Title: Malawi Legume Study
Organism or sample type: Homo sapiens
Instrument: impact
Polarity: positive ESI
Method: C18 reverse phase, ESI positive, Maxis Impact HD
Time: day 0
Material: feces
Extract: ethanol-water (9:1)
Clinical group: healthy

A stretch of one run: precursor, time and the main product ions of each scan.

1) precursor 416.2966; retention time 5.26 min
mz,Abund
109.100,16
119.086,25
130.069,16
149.028,18
152.114,16
190.965,19
201.166,22
230.128,22
247.129,18
261.196,20
275.205,26
282.034,16
357.284,100
357.734,16
358.294,31
373.195,17
374.260,21
375.293,19
383.334,31
392.905,17
414.328,17
416.296,94

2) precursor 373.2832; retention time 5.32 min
mz,Abund
83.051,11
114.132,10
134.108,9
142.084,9
159.127,11
169.124,10
176.152,13
201.169,14
202.079,10
231.178,11
268.250,15
300.289,13
325.679,11
337.254,27
338.257,16
339.049,12
347.233,9
349.022,10
355.265,100
356.274,14
357.283,58
358.280,24

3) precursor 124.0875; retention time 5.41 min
mz,Abund
107.058,4
124.087,100

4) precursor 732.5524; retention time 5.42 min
mz,Abund
87.045,9
99.081,15
115.076,15
117.089,27
133.083,9
136.066,11
175.134,51
189.023,9
200.989,10
276.170,22
328.860,9
340.191,10
423.032,9
491.008,9
566.082,13
599.007,10
644.826,10
675.052,11
680.896,12
691.162,12
715.521,25
732.556,100

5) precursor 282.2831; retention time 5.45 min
mz,Abund
80.947,13
81.069,9
95.083,9
97.990,10
109.100,10
111.118,8
122.029,9
131.072,9
133.065,10
143.106,10
144.091,10
175.147,8
207.174,8
211.193,8
214.157,10
221.158,10
222.110,9
228.170,8
235.205,7
252.269,8
264.275,14
282.284,100

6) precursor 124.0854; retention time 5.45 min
mz,Abund
84.959,8
124.088,100

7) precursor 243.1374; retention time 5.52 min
mz,Abund
134.017,10
148.005,7
159.010,13
161.004,7
169.096,5
173.957,6
175.039,7
175.111,7
178.990,9
185.037,9
190.970,7
201.984,9
205.018,7
215.997,7
220.969,8
224.039,6
229.078,6
243.137,100

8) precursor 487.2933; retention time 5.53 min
mz,Abund
79.053,7
139.051,7
162.115,7
192.078,8
212.135,10
231.203,8
270.985,7
280.106,6
313.279,7
323.101,6
324.167,6
343.108,11
351.019,5
372.173,8
373.186,9
379.078,6
429.123,7
468.366,8
485.108,7
485.229,8
485.297,10
487.295,100

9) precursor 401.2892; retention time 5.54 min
mz,Abund
133.059,13
151.982,5
159.002,4
174.130,5
175.095,5
188.973,7
191.152,7
212.106,6
268.236,5
314.253,4
341.961,6
348.185,5
348.303,5
357.383,5
359.988,6
360.096,5
367.184,6
382.014,6
383.267,5
399.177,5
399.311,16
401.293,100

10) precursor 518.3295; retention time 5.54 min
mz,Abund
101.076,11
104.108,8
149.014,7
169.025,7
184.071,29
203.016,9
229.146,8
264.262,8
267.900,9
290.919,8
293.991,9
340.904,8
356.282,7
372.088,7
405.270,9
409.079,13
417.022,10
427.057,9
491.156,11
495.036,7
500.310,15
518.335,100

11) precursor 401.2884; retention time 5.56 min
mz,Abund
81.067,8
99.046,7
123.046,9
123.114,9
124.036,10
133.061,13
176.995,9
181.057,11
182.163,8
196.109,8
212.219,8
215.123,9
226.953,7
260.210,7
333.116,7
335.988,7
359.177,7
360.879,7
399.039,7
399.309,17
399.345,13
401.293,100

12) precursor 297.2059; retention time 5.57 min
mz,Abund
83.021,8
102.053,10
131.087,7
134.011,11
139.142,7
145.080,8
156.081,7
161.127,10
165.113,8
182.123,10
185.053,7
188.120,11
201.128,9
218.122,11
220.022,10
257.008,9
260.208,8
265.105,8
268.948,8
282.282,47
295.228,9
297.207,100

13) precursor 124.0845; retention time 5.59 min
mz,Abund
83.060,4
97.030,3
124.087,100

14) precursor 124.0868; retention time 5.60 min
mz,Abund
123.053,2
123.093,18
124.019,2
124.043,4
124.087,100

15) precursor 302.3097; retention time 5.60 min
mz,Abund
85.030,4
93.067,10
95.086,10
162.067,5
178.099,6
182.019,6
190.021,5
210.007,5
222.223,4
225.135,8
237.177,4
250.942,4
253.273,8
264.280,8
266.254,4
282.238,7
282.280,100
283.285,30
284.287,11
285.296,7
300.283,8
302.313,21

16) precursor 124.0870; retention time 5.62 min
mz,Abund
83.060,6
105.043,4
124.089,100

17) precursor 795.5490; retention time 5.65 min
mz,Abund
117.087,5
149.132,5
209.049,5
233.175,6
349.175,5
408.964,5
409.264,5
425.018,5
538.518,7
597.225,5
601.996,6
653.376,5
687.029,5
694.838,5
748.971,6
757.249,6
763.369,6
765.653,5
773.227,5
779.104,5
792.901,6
795.555,100

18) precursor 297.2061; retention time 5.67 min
mz,Abund
97.104,5
107.088,8
138.062,6
162.925,6
167.018,7
197.088,9
199.077,6
207.176,6
221.054,6
235.090,5
244.128,6
252.265,5
257.267,6
258.271,9
267.026,6
275.150,6
276.014,6
277.236,8
278.764,6
282.280,38
295.228,13
297.207,100

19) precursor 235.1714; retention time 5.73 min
mz,Abund
107.965,4
109.107,6
134.068,8
137.076,6
148.949,6
163.078,5
170.996,4
172.955,5
176.969,5
177.121,6
179.078,8
179.106,12
192.077,5
194.987,5
209.946,4
211.023,5
212.992,4
213.023,4
216.058,6
219.136,5
235.172,100

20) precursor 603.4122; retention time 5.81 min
mz,Abund
175.042,8
186.956,12
222.078,8
264.965,9
291.056,8
333.062,8
341.305,14
396.209,8
435.088,7
437.346,10
477.311,7
492.157,7
503.045,7
507.234,8
530.827,12
540.082,11
551.742,8
560.016,8
562.163,9
583.330,15
601.378,7
603.410,100

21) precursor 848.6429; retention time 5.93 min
mz,Abund
97.025,26
117.090,33
168.077,26
175.138,24
207.033,27
233.176,32
287.034,26
301.022,22
315.230,20
340.316,24
361.899,20
502.369,22
580.806,21
581.065,20
686.317,29
757.445,24
795.068,25
827.005,21
827.453,21
833.607,26
839.944,23
848.646,100

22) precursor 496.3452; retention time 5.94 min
mz,Abund
83.090,4
86.097,7
101.069,8
104.110,4
125.002,20
137.055,3
141.000,4
184.073,100
185.079,9
186.084,5
195.008,3
203.035,5
258.113,3
262.085,5
311.268,4
313.264,4
337.319,4
362.926,3
439.159,4
475.156,5
481.403,4
496.346,30

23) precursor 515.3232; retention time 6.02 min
mz,Abund
85.027,6
93.069,5
104.110,3
119.092,2
126.054,3
173.099,2
173.119,2
181.992,2
184.076,8
230.939,2
233.046,3
306.062,3
337.286,2
360.247,3
365.148,3
409.019,2
426.178,3
476.236,2
478.166,2
506.660,2
513.296,4
515.324,100

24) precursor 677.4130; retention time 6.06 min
mz,Abund
162.977,5
190.954,5
240.074,5
253.902,5
320.150,5
337.113,17
343.281,5
361.231,5
365.150,6
366.128,5
455.185,6
504.899,7
536.542,6
542.190,6
574.529,6
602.562,8
629.082,6
631.421,9
673.484,6
674.475,6
675.552,5
677.417,100

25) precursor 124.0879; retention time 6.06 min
mz,Abund
83.061,2
84.959,2
124.088,100

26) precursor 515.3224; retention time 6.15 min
mz,Abund
87.025,1
104.107,4
140.071,2
146.984,2
173.008,1
188.078,1
286.069,1
313.279,2
325.211,1
337.107,1
430.237,1
459.252,11
460.258,3
461.271,1
484.570,1
497.341,1
512.520,1
512.789,1
513.297,1
513.326,1
513.809,1
515.323,100

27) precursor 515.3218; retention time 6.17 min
mz,Abund
104.109,12
146.979,3
148.124,2
167.014,2
176.995,4
184.074,3
197.100,2
258.036,2
277.168,2
302.970,2
313.275,6
456.291,2
459.030,2
459.121,2
459.248,15
460.260,6
467.207,2
478.320,2
483.067,2
491.312,2
513.805,3
515.323,100

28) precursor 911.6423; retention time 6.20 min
mz,Abund
104.107,16
168.046,11
198.973,7
202.091,9
267.284,10
313.281,18
320.929,6
387.224,6
478.313,8
509.974,7
515.312,9
518.331,9
538.299,7
562.696,6
567.116,6
623.163,7
628.552,6
664.074,7
790.678,8
908.296,9
909.155,6
911.629,100

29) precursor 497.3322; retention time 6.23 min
mz,Abund
86.095,5
104.107,32
105.110,2
125.000,13
166.065,1
184.075,100
185.077,6
258.110,2
313.279,5
314.278,3
419.270,1
478.334,6

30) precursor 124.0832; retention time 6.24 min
mz,Abund
84.045,49
84.959,100
